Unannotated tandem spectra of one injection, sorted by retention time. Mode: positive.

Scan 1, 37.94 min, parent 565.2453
s, over 50%: 509.2923. w, up to 15%: 335.2426, 547.5550, 271.2068, 453.1404, 279.1269, 215.0832, 548.5082, 546.6538, 371.1131.

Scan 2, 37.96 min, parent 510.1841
s, over 50%: 237.0792, 239.0756. m, 15 to 50%: 223.0517, 238.0796, 453.1221, 510.1879, 454.1253. w, up to 15%: 224.0549, 279.1142, 397.0587, 241.0624, 280.1168, 297.1249.

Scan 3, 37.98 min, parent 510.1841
s, over 50%: 461.1258. m, 15 to 50%: 453.1194. w, up to 15%: 239.0035, 237.0074, 454.1193, 238.0210, 223.0785.

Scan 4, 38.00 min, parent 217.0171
s, over 50%: 157.1192, 199.1712, 154.9853. m, 15 to 50%: 173.0038. w, up to 15%: 175.9664, 129.0453, 115.0249, 147.1091, 158.0055, 173.8890, 161.1443, 189.0152, 114.1164, 200.0886, 178.8668, 132.1284.

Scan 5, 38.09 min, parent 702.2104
s, over 50%: 445.1731, 429.0625. m, 15 to 50%: 371.0302, 666.9900, 684.5519, 364.2662, 355.0547, 685.5872, 223.0400. w, up to 15%: 281.0608, 644.7066, 617.1626, 632.6699, 519.3395, 646.2605, 658.8953, 297.1776, 315.0542, 683.6447, 619.9147, 643.8843, 184.0149.

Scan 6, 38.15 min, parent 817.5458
s, over 50%: 632.3668, 576.3036. w, up to 15%: 688.5851, 219.1120.

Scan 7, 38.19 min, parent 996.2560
s, over 50%: 622.2833. m, 15 to 50%: 640.2806. w, up to 15%: 340.0346, 979.3240.

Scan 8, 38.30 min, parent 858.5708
s, over 50%: 673.7053, 771.6566, 659.7432, 840.6934. m, 15 to 50%: 841.5269, 774.6230, 771.0551, 798.6892, 516.5079, 814.8563, 800.5688, 184.0414, 772.3823, 598.4548. w, up to 15%: 773.4338, 658.4592, 822.5642, 648.5598, 801.4996, 371.3328, 815.7552, 798.0022.

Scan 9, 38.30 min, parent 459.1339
s, over 50%: 237.0793. m, 15 to 50%: 163.0604. w, up to 15%: 221.0842, 355.0691, 281.0507, 149.0448, 285.0090, 403.2027, 181.0712.

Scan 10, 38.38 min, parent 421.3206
s, over 50%: 403.3419, 277.1658, 127.0120, 276.1709. m, 15 to 50%: 128.0713, 295.1192, 275.1031, 294.1833, 85.0773, 404.2387. w, up to 15%: 363.1743, 361.2404, 86.0641, 385.4441, 375.3906, 291.1384, 71.0669, 262.1631, 129.0179, 309.1697, 151.0964, 263.1779.

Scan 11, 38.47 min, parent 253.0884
s, over 50%: 235.1731, 210.9964. m, 15 to 50%: 192.9670, 195.0047. w, up to 15%: 59.0571, 196.2187, 217.1491, 138.0715, 236.2504, 207.2609, 94.9371, 177.0396, 179.1379, 109.1134, 197.2198, 151.0161, 153.1636, 224.0464, 147.1388.

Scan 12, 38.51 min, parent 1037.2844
s, over 50%: 952.4821. m, 15 to 50%: 1019.3670, 963.3839, 1020.9833, 353.3204, 964.3676, 450.5302, 982.9739, 646.5449, 831.8703, 953.0963, 252.0993, 794.6852, 995.4576, 649.4011, 922.3929, 1001.3609. w, up to 15%: 1020.1902, 979.4359, 866.7824, 593.2751, 816.2325.

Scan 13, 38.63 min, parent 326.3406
s, over 50%: 308.2273, 251.0623, 309.1813. m, 15 to 50%: 266.0212, 175.0140, 267.1593, 291.2750, 280.2248. w, up to 15%: 245.1433, 290.3300, 238.1136, 268.3020, 225.2130, 177.0439, 150.0055, 298.1950, 165.1902, 284.2497, 263.1918, 284.8681, 264.0558, 149.1264.

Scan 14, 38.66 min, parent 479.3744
s, over 50%: 461.3342. m, 15 to 50%: 419.1818, 462.2359, 443.4572. w, up to 15%: 421.2705, 395.0293, 420.1886, 381.3960, 365.2878, 407.2857, 207.1932, 391.2326, 435.1949, 319.2161, 394.0647, 467.9032, 125.0170, 463.1376, 255.1572, 355.3711, 436.6709, 405.3584.

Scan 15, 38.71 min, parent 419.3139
s, over 50%: 275.0989, 127.0540. m, 15 to 50%: 293.1714, 85.0445. w, up to 15%: 148.9626, 71.0414, 289.1760, 261.1239, 141.0883, 113.0568, 401.4872.

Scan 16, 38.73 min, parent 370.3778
s, over 50%: 195.0359. w, up to 15%: 116.9678, 329.0066, 310.9968, 268.9494, 128.9529, 352.3552, 353.0447.

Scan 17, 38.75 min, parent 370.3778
s, over 50%: 352.3248, 329.0291. m, 15 to 50%: 353.2718, 195.0487, 314.3649, 355.1453. w, up to 15%: 310.3046, 342.3871, 362.3463, 313.2466, 295.1530, 282.2744, 139.1486, 296.3505, 285.0481, 227.2249, 106.0787, 298.2866, 312.1391, 151.1375, 315.3215, 334.2808.

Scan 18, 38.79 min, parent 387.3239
s, over 50%: 201.0258, 369.3321. w, up to 15%: 370.2772, 219.0860, 173.0780, 331.2338, 201.9271.

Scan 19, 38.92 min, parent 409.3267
s, over 50%: 391.3735. m, 15 to 50%: 373.3051. w, up to 15%: 343.3720, 392.4277, 349.3284, 363.3752, 151.1996, 237.1180, 137.0590, 353.3301, 351.1325, 365.1012, 367.3363, 205.1483, 325.0904, 350.0872, 139.0556, 297.2298, 317.3670, 321.3614, 356.3622, 275.2097.

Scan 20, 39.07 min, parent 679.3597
s, over 50%: 661.6213, 662.5075. m, 15 to 50%: 621.6953, 594.0152, 660.6823, 623.5062, 636.3144, 595.0100. w, up to 15%: 618.8478, 643.6340, 617.6377, 638.4413, 184.0538, 575.6095, 579.5694, 657.8416, 509.4084, 620.2628, 547.4227, 385.2512, 382.3940, 631.9835.

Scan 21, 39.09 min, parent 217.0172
s, over 50%: 157.0512, 199.1014, 173.0928, 155.0269. m, 15 to 50%: 175.9981, 175.0441. w, up to 15%: 128.9323, 115.1000, 157.9037, 111.0374, 147.1159, 133.1454.

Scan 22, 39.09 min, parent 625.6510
s, over 50%: 313.3292, 314.3318, 312.3262. w, up to 15%: 385.7999, 570.5706, 541.8163, 473.8764.

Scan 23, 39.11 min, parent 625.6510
s, over 50%: 313.3034, 314.3037, 312.3153. w, up to 15%: 607.4742.

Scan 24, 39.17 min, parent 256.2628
s, over 50%: 239.1035, 238.1899. m, 15 to 50%: 221.1863. w, up to 15%: 196.1470, 219.9957, 214.1552, 179.1536, 210.1158, 180.1619, 154.8437, 112.0123, 200.2065, 156.0323, 81.0576, 182.0208, 211.2696, 123.0065, 170.9114, 99.0647, 240.2792, 150.0382, 195.1680.

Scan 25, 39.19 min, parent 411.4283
s, over 50%: 393.3908, 217.0037. m, 15 to 50%: 394.3651, 351.3163, 369.2978, 345.3608. w, up to 15%: 375.3815, 327.0850, 329.2664, 239.1650, 325.8405, 352.2638, 349.2235, 225.2101, 323.3578, 193.1304, 285.1016, 383.4477, 337.3318, 271.0755, 257.2089, 261.2317.

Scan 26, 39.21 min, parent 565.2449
s, over 50%: 509.2405. m, 15 to 50%: 547.5898. w, up to 15%: 548.4929, 335.2367, 271.1803, 546.5854, 371.1881, 453.2486, 505.3645, 480.8748, 215.1289, 507.5224, 529.6050, 521.3983, 479.6805, 279.2342, 377.3413.

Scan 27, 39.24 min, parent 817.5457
s, over 50%: 479.2518, 632.5083, 459.3489, 688.4578. m, 15 to 50%: 800.7800, 799.8489, 744.5596, 507.3927, 576.3940, 732.8652, 757.6005. w, up to 15%: 743.8749, 481.3770, 381.3262, 758.5466, 311.1847, 283.0054, 431.3174, 457.2839, 781.5727, 219.1595, 582.4806.

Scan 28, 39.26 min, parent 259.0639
s, over 50%: 241.1912, 199.0802. m, 15 to 50%: 175.0947, 202.9737, 156.9181, 176.9965, 217.0850, 200.8852, 173.9935, 185.1372, 223.1026, 121.0942, 129.0035, 189.1745, 215.1085, 162.9160, 193.2466. w, up to 15%: 141.1193, 114.8741, 184.1804, 242.0500, 200.1124.

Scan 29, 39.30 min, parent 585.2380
s, over 50%: 568.2043. m, 15 to 50%: 211.1532, 340.0113. w, up to 15%: 566.7839.

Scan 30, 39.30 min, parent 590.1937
s, over 50%: 590.1959. w, up to 15%: 133.0856, 291.2310, 128.9526, 109.9790, 372.1961, 177.1091, 204.9968, 226.8743, 130.9561, 390.1201, 216.0605, 259.0791, 422.3178, 291.8386, 392.7968, 465.3116, 95.9466.

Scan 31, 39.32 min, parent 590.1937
s, over 50%: 573.4378. m, 15 to 50%: 572.5612, 571.5933. w, up to 15%: 505.1073, 531.3870, 506.0497, 527.4499, 546.2091, 554.6115, 530.3703, 532.4228, 459.4386, 334.3618, 418.4208, 529.5391, 349.1457, 324.3374, 574.1317, 399.3695, 473.1949, 489.1144, 182.0901.

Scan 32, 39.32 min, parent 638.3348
s, over 50%: 582.2448. m, 15 to 50%: 526.1813. w, up to 15%: 581.2434, 525.1790, 393.0838, 394.0889, 128.9530, 319.2324, 470.1142, 148.9465.

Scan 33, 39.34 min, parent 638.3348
s, over 50%: 582.2843. m, 15 to 50%: 581.3665. w, up to 15%: 621.3502, 620.3612, 629.4383.

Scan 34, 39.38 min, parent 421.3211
s, over 50%: 403.4330, 277.1708, 276.2086, 127.1453. m, 15 to 50%: 295.2504, 128.0955, 404.4155, 275.3311, 294.3343, 361.3119, 149.0377. w, up to 15%: 151.0652, 291.2560, 362.7621, 293.2287, 150.0869, 86.1219, 379.2722, 377.4084, 72.0824, 309.2261, 375.4171.

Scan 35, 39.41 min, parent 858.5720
s, over 50%: 771.5947, 840.8013, 673.6993, 773.8093. m, 15 to 50%: 841.6318, 816.5698, 659.6659, 772.8045, 183.9940, 815.6993, 814.8841, 796.1229, 798.7693, 836.9228. w, up to 15%: 355.8334, 813.9537, 698.4547, 534.4829, 674.4579, 799.6609, 839.7134, 776.5447.

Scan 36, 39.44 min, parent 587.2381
s, over 50%: 570.1245. m, 15 to 50%: 211.1440. w, up to 15%: 342.0682, 568.9631, 527.4076, 212.1642, 339.9186, 543.0414, 213.2126.

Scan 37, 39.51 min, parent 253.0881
s, over 50%: 235.1386, 211.0443, 195.1187. m, 15 to 50%: 193.0291, 196.1235, 236.2362, 207.2274. w, up to 15%: 169.0859, 225.1821, 234.2383, 138.0746, 175.1318, 137.0961, 177.0432, 111.0504, 178.1908, 123.1207, 155.0549, 197.0653, 95.1223, 151.0508, 125.0145.

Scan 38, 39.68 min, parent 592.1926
s, over 50%: 574.5718. m, 15 to 50%: 573.6813, 575.4832, 504.5205, 583.9496, 505.4980, 532.5589, 544.3718, 503.3672. w, up to 15%: 507.5830, 556.6662, 547.9752, 531.6278, 536.5369, 533.5589, 534.4019, 554.4095, 485.6632, 398.7992, 562.0651, 557.4753, 265.3017.

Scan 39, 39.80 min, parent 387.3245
s, over 50%: 201.0858. m, 15 to 50%: 369.3163, 370.3627. w, up to 15%: 173.0217, 352.4169, 219.0934, 331.1846, 217.1485, 326.9889, 202.1846, 295.2560.

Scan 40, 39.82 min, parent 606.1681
s, over 50%: 588.5678, 587.5583, 265.1984, 589.4634. m, 15 to 50%: 548.3809, 267.2748, 571.7465, 321.3252, 531.5806, 521.1705, 570.6544. w, up to 15%: 545.5303, 522.1427, 524.1868, 247.1977, 597.4882, 249.2539, 207.0334, 266.2690, 569.7497, 546.4062, 561.8389.

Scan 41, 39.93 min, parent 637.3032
s, over 50%: 581.2421. m, 15 to 50%: 637.3040, 525.1785. w, up to 15%: 393.0850.

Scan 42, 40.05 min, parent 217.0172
s, over 50%: 157.0601, 173.0655, 199.1537, 155.0310. m, 15 to 50%: 176.0086. w, up to 15%: 111.1129, 158.0850, 114.9832, 175.0289, 154.1772, 135.1076, 133.0905, 200.1643, 180.1827, 159.1262, 83.1061, 129.0775.

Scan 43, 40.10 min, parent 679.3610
s, over 50%: 661.5701, 662.5470. m, 15 to 50%: 635.2783, 660.8668, 594.9973, 636.7744, 621.4061, 623.4728, 594.1061, 605.3911, 597.2250, 183.8886, 619.2308, 643.8695. w, up to 15%: 633.5212, 473.3288, 259.9671, 670.4689, 524.4050, 624.6202, 511.5128, 649.5878.

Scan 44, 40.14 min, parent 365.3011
s, over 50%: 347.3507. m, 15 to 50%: 348.3825, 305.2887. w, up to 15%: 329.3510, 330.3465, 277.2873, 203.0722, 221.2589, 169.1467, 249.2405, 307.3246, 283.1265, 123.1160, 165.1689, 319.3229, 309.2406, 321.2980, 217.0692, 197.1935, 109.0437, 263.2354, 209.0906.

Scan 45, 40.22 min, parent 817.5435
s, over 50%: 688.3299, 505.2805, 817.5382. m, 15 to 50%: 433.2193, 479.2518, 799.6516, 800.6992, 632.6226, 744.5287. w, up to 15%: 631.9281, 459.3318, 184.0187, 757.7371, 313.3372, 743.8922, 732.4294, 407.3674, 759.3204, 576.3545, 719.6910, 283.0140, 463.3596.

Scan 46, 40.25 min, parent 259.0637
s, over 50%: 217.0823, 199.2408, 203.1389, 241.1519. m, 15 to 50%: 198.0679, 215.0921, 185.1537, 189.0331, 156.9355, 147.0911, 128.9832, 187.0460, 223.0463, 177.1309, 231.1208, 240.2167, 109.1430, 174.0191. w, up to 15%: 106.9774, 161.1250, 218.2173, 173.0891.

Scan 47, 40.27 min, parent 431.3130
s, over 50%: 375.2079, 98.9838. m, 15 to 50%: 149.0231, 208.9527, 311.2935. w, up to 15%: 125.1323, 319.1452, 210.9500, 343.0155, 312.2957, 128.9536, 361.0253, 373.9578.

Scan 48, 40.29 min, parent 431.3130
s, over 50%: 375.2350. m, 15 to 50%: 124.9893, 413.4131, 320.9723, 307.1742, 141.0486, 342.9974, 289.1912. w, up to 15%: 273.1467, 318.9525, 414.4800, 85.1133, 371.0753, 312.3475, 372.7930, 341.1907, 293.1680, 291.1685, 349.3558, 98.9992, 344.0372, 148.9474.

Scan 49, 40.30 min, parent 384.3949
s, over 50%: 103.0750. m, 15 to 50%: 323.3298, 128.9539, 384.3922, 366.3715. w, up to 15%: 164.9187, 163.1328, 307.0297, 299.7556, 345.2577.

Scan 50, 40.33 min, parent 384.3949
s, over 50%: 366.2845, 323.3119. m, 15 to 50%: 367.3650, 103.0622, 337.3471, 324.2430, 175.1117, 342.3889, 310.2668. w, up to 15%: 349.3272, 325.2180, 327.0644, 354.0056, 348.2400, 326.1325, 312.3777, 283.1340, 340.7505, 168.9330, 272.3122, 355.1389, 328.2348.

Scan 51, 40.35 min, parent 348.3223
s, over 50%: 330.3055. m, 15 to 50%: 331.2683, 306.2388, 302.2728. w, up to 15%: 305.2493, 250.1425, 228.0832, 215.1130, 230.1422, 290.0342, 229.0795, 177.1780, 193.0952, 306.9788, 291.2446, 194.0177, 285.2919, 246.7803, 151.0667, 123.1451, 332.1941, 81.9613.

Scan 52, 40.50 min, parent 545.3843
s, over 50%: 527.5672. m, 15 to 50%: 528.4634, 459.9363, 485.4490, 509.2577. w, up to 15%: 487.4466, 526.9295, 502.4383, 461.0229, 483.4352, 510.0970, 486.2838, 239.0031, 503.3130, 167.0606, 463.1722, 469.2186, 413.3410, 309.0605, 501.4299, 181.0483, 313.2598.

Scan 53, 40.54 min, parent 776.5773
s, over 50%: 758.6419, 183.9869. m, 15 to 50%: 591.6066, 577.5483. w, up to 15%: 614.6518, 759.5919.

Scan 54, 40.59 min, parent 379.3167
s, over 50%: 361.3279. m, 15 to 50%: 343.3373. w, up to 15%: 362.3354, 319.1232, 151.0919, 291.3492, 123.0568, 333.4030, 295.1822, 179.2084, 239.2375, 370.7312, 309.3387, 109.0608, 209.1544, 281.2123, 337.3376, 211.1757, 169.1400, 137.1323, 165.1363, 207.1324.

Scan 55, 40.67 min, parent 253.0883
s, over 50%: 235.1855, 211.0135, 195.0672. m, 15 to 50%: 193.0679, 196.1412, 236.2369. w, up to 15%: 207.1856, 217.2565, 169.0335, 197.1332, 177.0972, 123.1025, 137.0237, 178.2300, 151.1397, 127.0784, 141.1162, 165.1800, 125.1215, 99.0893, 139.1031.

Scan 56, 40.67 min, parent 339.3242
s, over 50%: 95.0851, 109.1009, 285.2784, 97.1007. m, 15 to 50%: 123.1166, 267.2679, 111.1166, 137.1324. w, up to 15%: 135.1167, 151.1480, 121.1010, 249.2570, 149.1322, 163.1481, 165.1636, 265.2535, 125.0964, 125.1323, 139.1117, 177.1640, 193.1953, 247.2428.

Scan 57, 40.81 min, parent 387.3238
s, over 50%: 201.0578. m, 15 to 50%: 369.2423. w, up to 15%: 219.0495, 173.0265, 243.1602, 217.1739, 327.1790, 331.2710, 202.1578, 329.2061.

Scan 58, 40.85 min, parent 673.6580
s, over 50%: 348.3100. m, 15 to 50%: 588.4800, 656.5787, 655.5562. w, up to 15%: 615.6138, 614.6583, 184.1721, 617.4592, 613.5913, 611.5467, 589.4243, 592.3813, 533.4765, 387.2895, 630.0490, 553.6290.

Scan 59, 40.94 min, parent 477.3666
s, over 50%: 459.4268. m, 15 to 50%: 460.3022, 417.3039, 419.3068, 441.3465. w, up to 15%: 458.4480, 431.3335, 433.6525, 393.1839, 405.4567, 421.4325, 395.1083, 461.1997, 420.4054, 442.2590, 435.3459, 365.2965, 389.3521, 245.1151, 370.1681, 253.2384, 357.2353.

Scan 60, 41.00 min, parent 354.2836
s, over 50%: 103.0045. m, 15 to 50%: 175.1418, 336.3481, 337.3097. w, up to 15%: 266.9533, 294.1595, 296.2517, 295.2477, 268.9480.

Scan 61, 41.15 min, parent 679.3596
s, over 50%: 661.5231, 662.5467, 594.3907. m, 15 to 50%: 316.2125, 621.4504, 619.5111, 547.5226, 398.9108, 660.6241, 365.2155, 294.2082, 595.0767, 618.5740. w, up to 15%: 491.5000, 183.9929, 641.2953, 295.1456, 623.5972, 538.7427, 315.2468, 627.6805, 657.4166.

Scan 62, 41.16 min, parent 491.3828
s, over 50%: 128.9532. m, 15 to 50%: 440.7840, 164.9215, 129.9274, 203.1001, 175.7979, 116.9673, 252.9225, 155.0616, 427.1339, 160.8906.

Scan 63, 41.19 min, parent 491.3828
s, over 50%: 473.4555. m, 15 to 50%: 474.4794, 431.4138. w, up to 15%: 447.2090, 433.4666, 455.4305, 435.4295, 449.5247, 432.7915, 463.7258, 482.9757, 393.2422, 453.2038, 406.9409, 448.3891, 412.3633, 319.7865, 401.3119, 365.3921, 164.9168, 429.4879, 280.9317.

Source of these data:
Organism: Homo sapiens
MS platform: LTQ Orbitrap Velos
Run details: treatment: MERS-CoV delta4b mutant infection; method: lipidomics, positive mode; time: 3 hours; material: Calu-3 2B4 cells
Study: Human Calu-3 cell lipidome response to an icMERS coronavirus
